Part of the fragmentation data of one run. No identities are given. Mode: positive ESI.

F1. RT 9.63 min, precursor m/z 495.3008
      mass     Height
    95.087          5
   184.076         14
   184.890         13
   493.222          7
   495.300        100

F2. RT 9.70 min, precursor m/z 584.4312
      mass     Height
   147.114         11
   184.890         19
   252.881         11
   282.279         13
   326.297         15
   342.205         10
   360.218         10
   374.230         16
   455.221         29
   456.225         27
   457.240         13
   481.202         19
   482.211         28
   483.220         80
   484.223         44
   485.238         17
   486.242         15
   487.213         15
   496.188         10
   499.215         22
   500.218         17
   504.367          9
   511.214         93
   512.216         30
   513.236         29
   514.236         15
   527.211         70
   528.209         30
   529.233         12
   541.219         12
   543.240        100
   544.238         17
   545.252         15
   566.423         17
   566.560         13

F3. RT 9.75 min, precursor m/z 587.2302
      mass     Height
   184.073          2
   326.304          2
   356.221          3
   360.217          2
   455.225          4
   456.223          2
   457.240          3
   482.211          5
   483.213          9
   484.224         12
   485.234          6
   486.235          2
   487.215          1
   496.196          2
   499.210          2
   500.223          3
   501.225          4
   502.233          2
   511.213         18
   512.216          8
   513.227          8
   514.231          4
   527.210         13
   528.214          6
   529.222          5
   530.223          3
   543.238         11
   544.243          6
   545.258          8
   546.258          3
   547.251          2
   566.424          3
   567.428          2
   584.561          3
   585.560          2
   587.228        100

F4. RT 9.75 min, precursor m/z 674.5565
      mass     Height
   184.073        100
   184.891          6
   185.076          9
   200.953          6
   228.231         23
   266.280          7
   284.296         44
   285.301          7
   302.306         13
   303.311          8
   476.477          8
   477.479          4
   494.493        100
   495.496         42
   496.499          6
   512.500         20
   513.505         10
   606.405          5
   620.440          6
   671.464          5
   671.509          5

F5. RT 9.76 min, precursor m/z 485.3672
      mass     Height
   116.055          4
   140.107          4
   172.079          4
   268.300         13
   269.302          3
   283.248          3
   295.151          2
   309.258          4
   311.276          3
   326.286         35
   327.291          6
   328.287          3
   382.369          4
   383.369          3
   485.361        100

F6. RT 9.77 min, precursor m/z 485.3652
      mass     Height
    86.095          4
    97.102          3
   116.053          5
   140.106          5
   184.890          7
   242.849          5
   268.301          8
   326.287         23
   327.293          7
   328.287          3
   382.365          3
   485.362        100

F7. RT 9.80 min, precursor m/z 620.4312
      mass     Height
   267.233          2
   267.941          3
   269.933          6
   284.254          3
   289.944          4
   309.956          3
   329.956          3
   331.954          5
   333.947          5
   334.240          8
   336.949          2
   351.960          7
   352.027          3
   352.241          2
   373.967          4
   391.975          2
   393.974         14
   395.969          5
   413.980         11
   414.975          4
   415.970          6
   455.987         13
   457.984          3
   475.996         12
   477.990         23
   494.003          3
   540.005         60
   541.012          9
   558.021         21
   559.017          2
   600.462          5
   602.420          2
   617.457          5
   618.496          3
   620.430        100

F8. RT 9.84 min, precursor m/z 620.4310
      mass     Height
   125.993          6
   254.930          3
   269.935          4
   289.943          2
   290.931          4
   331.952          5
   334.240          6
   348.255          5
   351.963          3
   353.957          5
   373.966          4
   393.973         13
   413.974          8
   415.972          9
   416.958          3
   455.984         10
   457.987          8
   475.994         13
   477.000          3
   477.990         18
   540.007         70
   541.010          8
   558.018         23
   559.025          3
   617.330          3
   617.482          4
   618.418          6
   620.431        100

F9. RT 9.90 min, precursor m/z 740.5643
      mass     Height
   109.102          3
   121.100          3
   131.086          3
   146.983          4
   168.076          3
   184.073         39
   184.892          3
   185.077          5
   186.078          6
   215.179          3
   231.212          6
   243.212         20
   244.214          5
   248.238          4
   260.238         47
   261.239         18
   278.249         11
   300.290         11
   364.322          5
   396.353         10
   397.347          5
   474.375          3
   497.315          4
   542.492          4
   543.497          3
   560.503         12
   561.508          4
   620.429          4
   681.476          3
   682.500          3
   722.557          3
   723.557          4
   737.610          7
   738.551         40
   738.624        100
   740.558          7

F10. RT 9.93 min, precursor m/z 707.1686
      mass     Height
   125.001          3
   167.053          1
   184.074         66
   184.887          2
   185.078          5
   216.927          2
   285.008          2
   301.057          2
   313.277          4
   355.075          3
   356.072          3
   357.068          3
   358.069          2
   359.022          1
   360.027          2
   361.030          2
   371.107          2
   429.094          2
   705.476          3
   707.168        100

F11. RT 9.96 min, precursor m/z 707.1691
      mass     Height
   184.074         56
   185.078          4
   200.958          1
   287.010          2
   299.064          2
   301.059          1
   313.276          3
   355.071          4
   356.071          1
   357.064          3
   358.078          2
   359.033          1
   361.030          1
   591.489          1
   707.168        100

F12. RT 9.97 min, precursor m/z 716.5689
      mass     Height
   184.074        100
   184.891          6
   224.238         13
   236.239         42
   237.241          9
   254.248         10
   264.269         15
   265.269          5
   272.262          4
   282.278          5
   506.499          7
   507.511          5
   518.490         22
   519.495          4
   520.506         13
   536.447          4
   536.506         15
   591.500          8
   618.407          5
   648.426          5
   698.553          7
   714.538          4

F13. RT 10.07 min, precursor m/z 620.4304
      mass     Height
   125.992          3
   185.892          1
   216.926          1
   246.921          1
   274.932          1
   289.941          3
   311.947          1
   329.960          2
   331.951          4
   333.949          2
   334.241          2
   348.258          4
   349.959          2
   351.963          5
   352.250          2
   393.971          6
   395.971          2
   413.976          5
   415.973          7
   455.989          7
   457.979          1
   475.989          7
   477.990         11
   478.990          2
   536.443          1
   540.005         28
   541.002          3
   558.016         11
   559.016          1
   600.462          3
   617.473          2
   618.403          3
   620.429        100

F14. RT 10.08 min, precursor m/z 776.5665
      mass     Height
   168.078          4
   184.073          7
   196.075          1
   348.289          1
   590.521          1
   606.423          1
   609.209          1
   773.519          6
   774.519          2
   774.644          1
   776.565        100

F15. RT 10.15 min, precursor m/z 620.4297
      mass     Height
   158.964          1
   184.889          1
   216.923          1
   218.922          1
   245.940          2
   265.948          2
   269.938          2
   291.936          2
   331.950          4
   334.240          2
   348.255          1
   351.956          2
   352.945          1
   353.960          2
   373.965          1
   393.971          9
   395.968          1
   413.974          3
   414.977          1
   415.973          3
   455.989          5
   457.983          2
   475.994          5
   477.988          9
   478.995          1
   537.457          1
   540.007         27
   541.011          2
   558.015          9
   617.333          1
   618.409          3
   620.429        100

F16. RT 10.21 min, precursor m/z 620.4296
      mass     Height
   216.921          2
   269.940          2
   291.945          1
   311.949          1
   329.958          1
   331.950          2
   348.256          2
   351.964          2
   393.971          6
   413.972          4
   414.973          2
   415.966          3
   455.986          5
   457.979          2
   475.994          7
   477.989          7
   478.988          2
   540.006         21
   541.009          3
   558.014          9
   617.433          1
   618.378          1
   618.496          3
   618.609          2
   620.429        100

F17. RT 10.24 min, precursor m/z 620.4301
      mass     Height
   125.991          2
   184.895          1
   245.939          2
   269.937          2
   287.949          1
   289.941          2
   290.926          1
   329.951          1
   331.957          2
   334.242          2
   348.258          2
   351.957          3
   371.965          2
   373.964          1
   393.973          6
   395.967          2
   413.975          3
   414.974          2
   415.974          2
   455.985          5
   457.974          2
   475.995          4
   477.986          8
   478.986          1
   540.007         23
   541.008          3
   558.012          8
   559.020          2
   602.020          2
   617.477          2
   617.586          1
   618.411          1
   620.429        100

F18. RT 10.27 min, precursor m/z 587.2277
      mass     Height
   119.087          3
   147.116          2
   158.964          4
   161.135          3
   216.922          4
   226.952          2
   241.199          5
   264.269         10
   313.272          4
   333.240          3
   346.239          2
   455.226          4
   456.233          4
   457.231          4
   481.201          3
   482.210          5
   483.221         10
   484.230          7
   485.233          8
   486.244          3
   502.239          4
   511.210         11
   512.219          4
   513.232          8
   514.232          3
   518.451          3
   519.457          3
   527.211          9
   528.209          5
   529.219          7
   543.240         10
   544.241          5
   545.258          7
   555.205          4
   585.483          2
   587.227        100

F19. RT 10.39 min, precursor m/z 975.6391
      mass     Height
   218.920          1
   975.640        100

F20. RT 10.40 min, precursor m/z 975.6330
      mass     Height
   620.435          2
   975.639        100

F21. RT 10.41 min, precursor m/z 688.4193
      mass     Height
   158.963          7
   184.072          6
   216.925         12
   226.951          9
   325.214         10
   327.229         10
   383.220         16
   387.251        100
   388.255         21
   620.428         70
   621.435         33
   622.430          6
   685.361          5
   685.429         13
   685.467         10
   686.428          7
   688.426         17

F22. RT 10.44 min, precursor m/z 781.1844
      mass     Height
   146.983          9
   168.080          2
   184.073         46
   185.078          2
   218.923          2
   224.063          2
   226.952          3
   281.057          2
   285.016          4
   299.060          4
   300.063          2
   355.074          7
   356.070          5
   357.069          5
   358.077          2
   359.030          2
   361.030          5
   577.517          4
   578.526          3
   599.496          4
   620.427          2
   723.497          6
   724.505          3
   778.539          2
   778.583          4
   779.497          4
   779.579          3
   781.188        100

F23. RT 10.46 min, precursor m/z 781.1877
      mass     Height
   146.981         10
   158.961          3
   184.074         32
   216.923          5
   223.064          4
   224.065          2
   226.044          2
   226.949          4
   281.054          4
   299.065          4
   301.057          4
   355.070          9
   356.066          7
   357.074          4
   359.043          3
   360.037          2
   373.100          4
   431.087          3
   577.523          3
   599.494          4
   723.484          4
   778.572          3
   781.187        100

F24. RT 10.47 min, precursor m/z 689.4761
      mass     Height
    90.977          4
   184.074          6
   216.924          7
   226.953          7
   325.219         12
   326.217          4
   327.232         10
   328.233          4
   328.366          4
   383.217         11
   384.224          5
   387.251        100
   388.254         22
   620.430         66
   621.434         23
   622.429          9
   629.476          3
   633.431          3
   686.362          5
   686.438          7
   686.560          8
   687.415          7
   689.471         29

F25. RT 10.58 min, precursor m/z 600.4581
      mass     Height
    90.976          4
   158.963          8
   200.955         20
   226.954         15
   374.232          5
   532.471        100
   533.469         25
   534.473          8
   580.438          9

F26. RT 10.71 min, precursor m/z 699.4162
      mass     Height
   158.964         17
   226.950         16
   514.463         10
   632.427          9
   633.431          6
   634.448          6
   638.436          7
   639.463          5
   697.521         15
   699.417        100

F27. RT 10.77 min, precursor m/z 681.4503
      mass     Height
   158.966          5
   216.922         22
   226.953         16
   557.197          8
   620.427         22
   621.425         15
   681.447        100

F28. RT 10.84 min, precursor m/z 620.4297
      mass     Height
   158.965          5
   216.923          4
   218.918          3
   226.952          3
   393.971          4
   413.976          5
   455.991          5
   475.992          3
   477.992          7
   540.008         19
   558.022          7
   617.472          3
   620.430        100

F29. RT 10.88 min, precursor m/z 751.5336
      mass     Height
   184.073          8
   216.923         19
   218.920          8
   226.953         20
   313.279          5
   445.289          7
   469.280          6
   495.344          8
   523.321         13
   546.478          5
   620.427         13
   622.426          5
   749.525          6
   751.532        100

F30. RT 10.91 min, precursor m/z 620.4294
      mass     Height
    90.978          4
   216.922         10
   226.952          9
   264.272          3
   289.944          4
   393.968          8
   415.973          4
   475.996          5
   477.990         12
   540.001         23
   558.011          7
   617.438          3
   620.432        100

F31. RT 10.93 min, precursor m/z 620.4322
      mass     Height
    90.977          7
   158.965          9
   216.923         16
   218.921          6
   226.952          8
   268.988          5
   331.953          4
   393.971          7
   413.973          5
   415.977          4
   455.991          5
   475.992          4
   477.985          9
   540.004         23
   541.014          4
   558.014         19
   617.489          6
   620.429        100

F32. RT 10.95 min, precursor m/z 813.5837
      mass     Height
   158.965          1
   184.073          2
   226.950          4
   282.275          2
   620.428          2
   757.529          1
   811.564          1
   813.584        100

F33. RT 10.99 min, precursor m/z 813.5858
      mass     Height
   226.957          4
   620.423          5
   621.435          3
   811.452          5
   811.615          4
   813.585        100

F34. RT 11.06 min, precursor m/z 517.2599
      mass     Height
   195.099          1
   295.149          1
   461.272          2
   462.275          1
   473.190          1
   488.221         10
   489.224          5
   489.267          2
   490.229          1
   490.275          1
   499.242          1
   500.255          1
   502.234          2
   503.241          1
   515.356          1
   515.431          1
   517.260        100

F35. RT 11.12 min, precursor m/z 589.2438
      mass     Height
   123.043          3
   455.221          5
   456.236          5
   457.239          3
   458.240          3
   482.213          7
   483.215         15
   484.226         11
   485.228         10
   486.238          7
   496.181          3
   501.229          2
   502.236          3
   503.370          2
   511.211         15
   512.212          9
   513.229         10
   514.230          5
   527.206         13
   528.207          6
   529.221          4
   530.220          3
   543.236         14
   544.242          4
   545.253          9
   546.257          5
   586.456          4
   587.228        100
   587.468          5
   587.548         83
   589.245         77

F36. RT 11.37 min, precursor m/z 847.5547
      mass     Height
   158.963          5
   200.952          6
   216.924          7
   339.298          5
   523.323         11
   537.299          6
   779.566        100
   780.571         56
   781.570         15
   782.578          4

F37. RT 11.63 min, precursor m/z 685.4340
      mass     Height
   619.523          1
   685.434        100

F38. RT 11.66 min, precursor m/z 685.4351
      mass     Height
   685.435        100

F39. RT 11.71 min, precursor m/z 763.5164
      mass     Height
    90.978          5
   101.071        100
   102.076          5
   102.127         18
   158.964          5
   184.074         12
   216.923          6
   226.952         17
   639.493          5

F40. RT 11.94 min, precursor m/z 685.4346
      mass     Height
    90.976         12
   158.963          5
   200.955          5
   226.951          7
   253.144          5
   615.494         30
   616.505         11
   617.487          5
   620.421          7
   683.557         67
   685.434        100

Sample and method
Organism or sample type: Kyphosus
Acquired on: maXis
Material: gut digesta
Extract: 50% MeOH/H2O
Method: polar C18, ESI positive, DDA, maXis HD
Gut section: midgut 1
Title: Fishgut Samples from Kona June 2019
